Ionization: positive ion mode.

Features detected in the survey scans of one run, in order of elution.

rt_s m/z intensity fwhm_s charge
179 375.377 4.1e3 2 -
180 265.220 1.2e4 2 -
180 183.185 1.1e4 3 -
181 88.952 2.4e4 2 -
181 198.941 1.9e4 1 -
181 318.876 1.3e4 2 -
181 273.955 1.0e4 8 -
181 100.112 9.5e3 2 -
181 231.909 9.3e3 15 -
181 151.035 9.2e3 130 -
181 120.079 6.8e3 2 -
181 280.098 6.4e3 3 -
181 272.936 8.7e3 3 -
181 167.549 5.5e3 215 -
182 607.823 1.1e4 2 1
182 783.855 8.8e3 2 2
182 179.065 3.9e3 4 -
182 608.385 2.0e4 2 1
182 613.337 9.9e3 2 1
182 535.558 5.1e3 2 -
182 582.966 9.3e3 2 3
183 526.302 6.4e3 3 2
183 257.975 5.2e3 1 -
183 526.553 8.1e3 3 -
183 272.933 9.1e3 5 -
183 478.296 4.0e3 2 2
184 927.088 4.5e3 2 3
184 695.566 4.2e3 2 2
184 551.496 9.2e3 2 -
184 551.698 1.4e4 2 -
184 551.895 1.1e4 2 -
184 364.646 5.2e3 2 -
184 689.116 4.7e3 3 1
185 481.235 1.5e4 2 3
185 690.344 8.7e3 2 1
185 552.098 4.9e3 3 -
185 721.345 4.3e3 2 2
185 818.435 4.2e3 2 2
185 576.301 1.0e4 2 1
185 272.936 8.1e3 3 -
185 462.781 4.9e3 5 -
185 569.639 4.1e3 2 3
185 628.321 3.8e3 2 -
185 556.989 1.7e4 2 3
185 627.656 8.8e3 2 -
185 627.330 6.3e3 3 -
185 558.273 5.7e3 2 3
185 470.748 4.8e3 2 2
185 470.999 4.1e3 2 -
185 569.645 3.8e3 3 3
185 255.945 1.4e4 42 -
185 652.406 1.0e4 2 1
185 657.365 5.6e3 2 1
185 427.482 4.9e3 3 2
185 336.165 4.5e3 2 -
186 326.069 4.8e3 2 -
186 423.573 4.8e3 2 3
186 272.933 8.2e3 5 -
187 548.052 2.0e4 2 -
187 243.206 1.7e4 2 -
187 547.801 1.6e4 2 2
187 726.340 1.4e4 2 2
187 548.551 5.7e3 3 -
187 497.212 5.6e3 3 3
187 730.063 4.7e3 2 3
187 218.974 4.4e3 4 -
187 506.520 2.2e4 2 2
187 506.267 2.0e4 2 2
187 674.687 8.8e3 2 3
187 326.826 7.7e3 2 3
187 422.552 5.8e3 1 3
188 489.735 5.5e3 2 2
188 257.975 5.0e3 6 -
189 273.166 1.5e4 3 1
189 696.436 6.3e3 2 -
189 357.216 4.4e3 2 2
189 168.024 4.4e3 168 -
189 713.682 2.0e4 2 3
189 229.142 1.8e4 6 -
189 713.419 8.4e3 2 -
189 545.254 6.7e3 2 -
189 545.003 5.3e3 2 2
189 173.081 4.4e3 3 -
189 622.129 4.3e3 2 -
189 622.329 3.9e3 2 -
190 217.107 8.8e3 3 -
190 394.198 8.6e3 2 1
190 204.104 1.0e4 2 -
191 272.936 8.3e3 2 -
192 218.977 4.1e3 4 -
192 218.974 4.4e3 16 -
193 503.535 6.0e3 2 2
193 503.788 5.7e3 2 -
193 188.069 4.7e3 4 -
193 271.114 5.0e3 2 -
194 576.071 2.4e4 2 2
194 767.756 6.7e3 2 3
194 431.708 2.7e4 2 2
194 218.151 6.5e3 18 -
195 645.592 5.6e3 3 2
195 645.341 4.3e3 3 2
196 622.347 1.8e4 2 2
196 427.882 8.7e3 2 3
196 641.321 6.4e3 2 2
196 259.199 2.6e4 2 -
196 203.063 1.2e4 4 -
196 633.337 6.0e3 3 -
197 553.781 1.3e4 3 2
197 553.530 1.1e4 3 2
197 256.168 5.1e3 2 -
197 737.703 5.0e3 2 3
197 272.933 8.8e3 15 -
198 299.109 1.8e4 2 1
198 315.076 4.3e3 2 -
198 471.940 3.9e3 2 3
198 584.567 4.0e3 2 -
198 512.765 4.0e3 2 -
198 584.815 3.9e3 2 -
199 744.774 7.7e3 2 -
199 732.590 5.7e3 2 2
199 976.109 3.9e3 2 1
199 819.047 8.2e3 3 -
199 231.907 6.4e3 4 -
199 976.779 5.2e3 2 -
199 909.941 5.2e3 4 -
199 732.834 4.8e3 2 -
199 910.060 4.7e3 3 -
199 909.822 5.0e3 3 -
199 849.761 4.2e3 3 2
199 285.131 4.0e3 2 -
200 846.068 2.7e4 5 -
200 769.523 1.7e4 2 -
200 185.114 1.7e4 3 -
200 779.614 5.9e3 2 -
200 711.869 4.2e3 3 -
200 752.393 4.0e3 2 2
200 845.964 2.6e4 2 -
200 705.396 2.4e4 2 -
200 846.269 1.7e4 4 -
200 651.059 1.6e4 2 -
200 939.737 1.2e4 4 -
200 273.955 5.0e3 8 -
200 857.465 4.6e3 3 -
200 779.793 4.4e3 1 -
200 848.265 4.3e3 3 -
200 846.168 2.2e4 5 -
200 705.559 9.4e3 2 -
200 769.704 6.4e3 2 -
201 689.343 9.1e3 2 1
201 905.798 5.7e3 1 3
201 762.375 5.2e3 2 2
201 544.287 5.2e3 2 -
201 544.087 4.7e3 2 -
201 846.569 4.0e3 4 -
201 679.855 2.2e4 2 2
201 679.600 1.6e4 3 2
201 846.470 6.9e3 3 -
201 551.676 6.2e3 2 -
201 689.592 5.7e3 2 -
201 551.876 5.5e3 2 -
201 551.474 4.2e3 2 -
201 240.150 2.3e4 2 -
201 534.788 7.0e3 2 -
201 536.280 2.2e4 2 2
201 939.954 1.5e4 5 -
201 939.846 1.2e4 4 -
201 534.537 5.7e3 2 2
201 857.569 4.9e3 3 -
201 126.991 4.5e3 3 -
201 712.367 4.0e3 4 -
201 849.957 3.9e3 3 -
202 940.178 1.0e4 6 -
202 940.294 7.8e3 6 -
202 940.407 5.0e3 5 -
202 709.729 4.3e3 3 -
202 940.072 1.3e4 5 -
202 594.545 1.0e4 2 2
202 792.053 3.9e3 3 3
202 942.393 6.9e3 2 2
203 594.295 8.2e3 3 2
203 587.996 6.1e3 3 3
203 588.165 6.1e3 2 -
203 341.132 4.4e3 2 -
203 726.915 1.1e4 2 2
203 726.662 8.4e3 2 2
203 656.355 8.4e3 2 -
203 700.044 7.5e3 2 -
203 699.874 7.3e3 2 3
203 600.180 6.0e3 2 -
203 600.323 5.6e3 2 -
203 922.729 4.5e3 3 -
203 656.554 4.4e3 2 -
203 700.364 4.4e3 3 -
203 566.564 4.1e3 1 -
203 839.838 3.9e3 3 -
203 736.396 3.8e3 2 -
204 655.955 1.4e4 2 -
204 656.154 1.3e4 2 -
204 819.938 1.2e4 2 -
204 819.686 1.1e4 2 2
204 655.757 8.0e3 2 -
204 785.017 7.8e3 3 -
204 922.508 6.9e3 4 -
204 922.618 5.9e3 3 -
204 663.546 4.7e3 2 -
204 922.842 4.0e3 2 -
204 700.378 4.0e3 3 -
204 663.742 3.9e3 2 -
204 654.015 1.3e4 2 3
204 784.812 1.1e4 3 -
204 784.611 9.6e3 2 -
204 754.970 7.6e3 3 -
204 785.211 5.6e3 2 -
204 784.411 4.9e3 2 1
204 560.729 4.4e3 2 -
204 560.873 4.0e3 2 -
204 785.221 5.1e3 3 -
205 602.328 3.9e3 2 -
205 625.923 3.9e3 2 -
205 388.193 2.5e4 2 2
205 202.013 5.1e3 81 -
205 545.291 4.1e3 2 3
205 545.457 3.9e3 2 -
206 203.063 1.8e4 2 1
206 678.692 1.2e4 2 3
206 678.524 1.2e4 2 3
206 805.588 7.0e3 1 -
206 805.186 6.9e3 2 -
206 814.033 5.1e3 2 -
206 581.736 5.0e3 2 -
206 582.027 4.5e3 2 -
206 814.424 4.0e3 2 -
206 805.391 7.8e3 3 -
206 814.227 6.3e3 2 -
206 581.880 6.1e3 2 -
206 678.359 5.6e3 3 -
207 218.977 4.3e3 8 -
207 759.193 1.3e4 3 -
207 632.496 5.3e3 2 2
207 533.341 3.9e3 2 -
207 759.204 1.4e4 2 -
207 758.993 1.3e4 2 1
207 632.834 1.1e4 3 -
207 759.395 1.0e4 2 -
207 632.661 1.0e4 2 2
207 272.936 8.8e3 2 -
207 758.788 6.1e3 2 1
207 199.187 4.8e3 137 -
208 231.907 6.6e3 10 -
208 648.743 2.3e4 2 -
208 540.620 1.2e4 2 3
208 649.140 8.5e3 2 -
208 646.750 6.2e3 2 -
208 810.170 5.7e3 2 1
208 257.979 5.2e3 4 -
208 656.132 4.6e3 2 -
208 648.540 2.3e4 2 -
208 648.342 1.4e4 2 1
208 648.940 1.3e4 2 -
208 810.427 1.0e4 3 2
208 810.671 9.5e3 2 -
208 540.452 7.3e3 2 3
208 563.119 6.0e3 2 -
208 646.951 5.7e3 2 -
208 656.331 5.2e3 2 -
209 646.201 4.3e3 2 -
209 600.305 4.3e3 3 -
209 304.247 1.0e4 2 1
209 229.139 4.8e3 9 -
209 718.885 4.8e3 4 -
210 668.169 7.2e3 3 -
210 668.571 1.3e4 3 -
210 668.372 1.2e4 2 -
210 678.523 1.2e4 2 3
210 814.228 1.1e4 2 -
210 814.019 9.2e3 3 1
210 814.429 8.9e3 3 -
210 668.771 8.7e3 2 -
210 678.354 6.7e3 3 3
210 814.627 5.3e3 2 -
210 668.973 5.1e3 3 -
210 835.461 5.0e3 2 -
210 835.204 4.9e3 3 2
210 581.879 4.3e3 2 -
211 331.209 9.5e3 4 -
211 646.344 5.3e3 4 -
211 835.215 4.7e3 3 2
211 98.983 4.4e3 3 -
211 316.054 1.6e4 2 -
211 280.096 8.4e3 1 -
211 273.955 7.4e3 8 -
211 239.966 9.2e3 108 -
211 646.093 5.9e3 2 2
212 622.726 1.0e4 3 -
212 176.554 4.9e3 31 -
212 622.920 2.2e4 2 -
212 623.124 2.0e4 2 -
212 623.327 1.3e4 2 -
212 778.652 1.1e4 2 -
212 193.130 8.0e3 2 -
212 623.524 6.8e3 2 -
212 778.150 6.1e3 3 1
213 697.537 7.5e3 2 -
213 697.370 6.4e3 3 3
213 697.872 4.2e3 2 -
213 544.026 7.9e3 2 2
213 543.775 7.1e3 2 2
213 724.697 5.9e3 2 3
213 719.376 4.6e3 2 3
213 737.736 2.1e4 2 -
213 632.486 1.7e4 3 -
213 632.631 1.6e4 2 -
213 737.568 1.6e4 2 3
213 632.343 1.3e4 2 -
213 738.068 1.3e4 2 -
213 788.607 1.2e4 2 -
213 632.774 1.1e4 2 -
213 786.914 9.3e3 2 2
213 885.074 8.3e3 2 -
213 632.917 6.8e3 2 -
213 737.393 6.5e3 3 1
213 885.278 6.4e3 2 -
213 632.199 6.4e3 2 -
213 884.872 6.0e3 2 -
213 710.781 5.6e3 2 -
213 885.478 5.0e3 2 -
213 174.185 4.7e3 2 -
213 621.391 4.1e3 2 -
213 711.582 4.1e3 2 -
213 888.224 3.9e3 2 1
214 686.563 2.4e4 2 -
214 857.448 2.2e4 2 2
214 857.698 2.1e4 2 -
214 685.962 1.7e4 2 1
214 686.764 1.2e4 2 -
214 571.972 1.2e4 2 3
214 632.352 1.1e4 3 -
214 853.706 1.1e4 2 -
214 857.195 1.1e4 2 1
214 657.181 1.0e4 2 3
214 815.188 1.0e4 2 2
214 853.455 1.0e4 2 2
214 710.983 1.0e4 2 -
214 788.403 1.0e4 2 -
214 657.341 1.0e4 2 -
214 788.805 9.6e3 2 -
214 683.168 9.0e3 2 -
214 682.967 8.3e3 2 -
214 787.165 8.1e3 2 -
214 866.937 7.7e3 2 -
214 888.470 7.3e3 2 2
214 733.640 7.1e3 1 2
214 693.750 7.1e3 2 -
214 683.365 7.0e3 2 -
214 711.388 7.0e3 2 -
214 571.804 6.7e3 2 3
214 814.941 5.8e3 2 2
214 789.004 5.5e3 2 -
214 682.766 5.3e3 2 -
214 854.208 5.1e3 2 -
214 657.676 5.0e3 2 -
214 863.196 5.0e3 3 -
214 458.307 4.7e3 2 -
214 849.207 4.5e3 1 -
214 853.205 4.4e3 2 -
214 683.569 4.4e3 2 -
214 657.007 4.3e3 2 -
214 733.384 4.3e3 2 2
214 866.690 3.9e3 2 2
214 633.064 3.9e3 1 -
214 690.756 3.9e3 2 -
214 693.949 5.9e3 3 -
214 648.763 4.0e3 2 -
214 779.398 2.3e4 2 3
214 594.541 9.4e3 2 2
214 594.288 7.0e3 2 2
214 792.384 6.2e3 2 -
214 787.058 4.4e3 2 -
215 760.580 5.6e3 14 -
216 859.259 1.0e4 3 1
216 859.864 7.4e3 3 -
216 760.406 6.0e3 2 2
216 489.557 4.5e3 2 3
216 725.840 4.2e3 2 2
216 476.908 2.8e4 2 3
216 716.716 2.2e4 3 -
216 706.871 1.8e4 2 2
216 714.853 1.8e4 2 2
216 614.338 1.5e4 2 -
216 614.191 1.4e4 3 -
216 859.456 1.3e4 3 -
216 716.045 1.3e4 3 1
216 613.343 1.2e4 2 2
216 859.657 1.2e4 3 -
216 614.046 1.1e4 3 -
216 614.471 9.3e3 3 -
216 722.710 5.8e3 3 2
216 236.168 5.5e3 7 -
216 614.620 5.0e3 3 -
216 860.066 4.4e3 2 -
